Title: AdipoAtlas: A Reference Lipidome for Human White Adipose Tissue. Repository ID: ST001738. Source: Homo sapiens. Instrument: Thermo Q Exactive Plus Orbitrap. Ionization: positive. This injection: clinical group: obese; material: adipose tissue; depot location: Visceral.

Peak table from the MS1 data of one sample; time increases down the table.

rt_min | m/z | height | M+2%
6.61 | 125.986 | 1.2e6 | -
6.62 | 149.023 | 1.3e6 | -
6.62 | 612.325 | 8.5e5 | 8
6.63 | 531.274 | 1.5e6 | 6
6.63 | 436.282 | 6.9e5 | -
6.64 | 487.352 | 1.4e6 | -
6.64 | 114.092 | 1.1e6 | -
6.66 | 141.000 | 3.2e6 | -
6.66 | 214.084 | 7.8e5 | -
6.66 | 159.011 | 6.7e5 | -
6.67 | 214.094 | 7.1e5 | -
6.68 | 102.092 | 3.0e6 | -
6.68 | 349.237 | 2.3e6 | -
6.68 | 287.237 | 1.7e6 | 4
6.68 | 366.264 | 1.4e6 | -
6.68 | 149.023 | 1.3e6 | -
6.68 | 371.219 | 7.6e5 | -
6.69 | 114.092 | 1.1e6 | -
6.70 | 171.149 | 5.8e5 | -
6.70 | 480.308 | 3.8e6 | 5
6.70 | 352.321 | 9.1e5 | -
6.73 | 502.290 | 7.1e5 | -
6.74 | 100.076 | 5.6e6 | -
6.74 | 364.282 | 1.5e6 | -
6.74 | 324.290 | 1.4e6 | -
6.74 | 125.986 | 1.3e6 | -
6.74 | 114.092 | 1.2e6 | -
6.74 | 425.266 | 1.2e6 | 5
6.75 | 102.092 | 3.4e6 | -
6.75 | 280.263 | 2.5e6 | 2
6.75 | 420.311 | 6.9e5 | -
6.76 | 311.258 | 9.7e5 | -
6.76 | 686.504 | 6.8e5 | -
6.80 | 346.295 | 2.1e6 | -
6.80 | 214.084 | 8.1e5 | -
6.81 | 329.269 | 3.2e6 | -
6.81 | 367.224 | 1.6e6 | -
6.82 | 237.221 | 6.4e5 | -
6.83 | 214.084 | 7.0e5 | -
6.84 | 642.478 | 7.0e5 | -
6.84 | 159.030 | 6.3e5 | -
6.86 | 255.232 | 5.9e5 | -
6.87 | 141.000 | 3.0e6 | -
6.87 | 226.951 | 1.2e6 | -
6.88 | 125.986 | 1.2e6 | -
6.88 | 288.922 | 1.1e6 | -
6.89 | 102.092 | 2.6e6 | -
6.89 | 149.023 | 1.3e6 | -
6.89 | 114.092 | 1.1e6 | -
6.89 | 598.452 | 9.5e5 | 7
6.89 | 269.247 | 7.6e5 | -
6.90 | 214.095 | 9.1e5 | -
6.95 | 125.986 | 1.2e6 | -
6.95 | 403.305 | 1.1e6 | -
6.96 | 171.138 | 2.5e6 | -
6.97 | 554.426 | 1.1e6 | 7
6.97 | 220.935 | 7.4e5 | -
6.98 | 114.092 | 1.1e6 | -
7.03 | 510.400 | 1.4e6 | 6
7.03 | 502.327 | 8.0e5 | -
7.04 | 401.266 | 1.4e6 | -
7.08 | 149.023 | 1.3e6 | -
7.08 | 125.986 | 1.2e6 | -
7.08 | 548.371 | 8.2e5 | -
7.10 | 466.374 | 1.7e6 | -
7.10 | 340.285 | 7.7e5 | -
7.11 | 114.092 | 1.1e6 | -
7.11 | 380.277 | 9.7e5 | -
7.15 | 102.092 | 3.1e6 | -
7.16 | 422.347 | 2.2e6 | -
7.17 | 149.023 | 1.5e6 | -
7.17 | 214.084 | 9.8e5 | -
7.18 | 103.956 | 1.4e6 | -
7.18 | 482.262 | 1.1e6 | -
7.19 | 440.410 | 2.7e6 | 5
7.19 | 460.280 | 2.2e6 | -
7.22 | 378.321 | 2.0e6 | -
7.23 | 214.084 | 8.8e5 | -
7.23 | 401.341 | 7.1e5 | -
7.23 | 361.295 | 6.8e5 | -
7.24 | 391.183 | 6.1e5 | -
7.25 | 125.986 | 1.3e6 | -
7.26 | 344.316 | 6.2e5 | -
7.27 | 482.360 | 3.8e6 | 6
7.27 | 114.092 | 1.2e6 | -
7.29 | 427.357 | 8.1e5 | -
7.29 | 255.232 | 7.4e5 | -
7.30 | 506.361 | 2.9e6 | -
7.30 | 379.273 | 8.9e5 | -
7.31 | 263.237 | 3.6e6 | -
7.31 | 334.295 | 7.4e5 | -
7.32 | 317.269 | 1.2e6 | -
7.32 | 339.250 | 9.0e5 | -
7.32 | 445.254 | 6.9e5 | -
7.32 | 223.096 | 6.4e5 | -
7.33 | 393.240 | 5.0e6 | 3
7.33 | 337.274 | 1.7e6 | -
7.33 | 270.279 | 1.3e6 | -
7.33 | 245.226 | 8.3e5 | -
7.34 | 373.314 | 3.1e6 | -
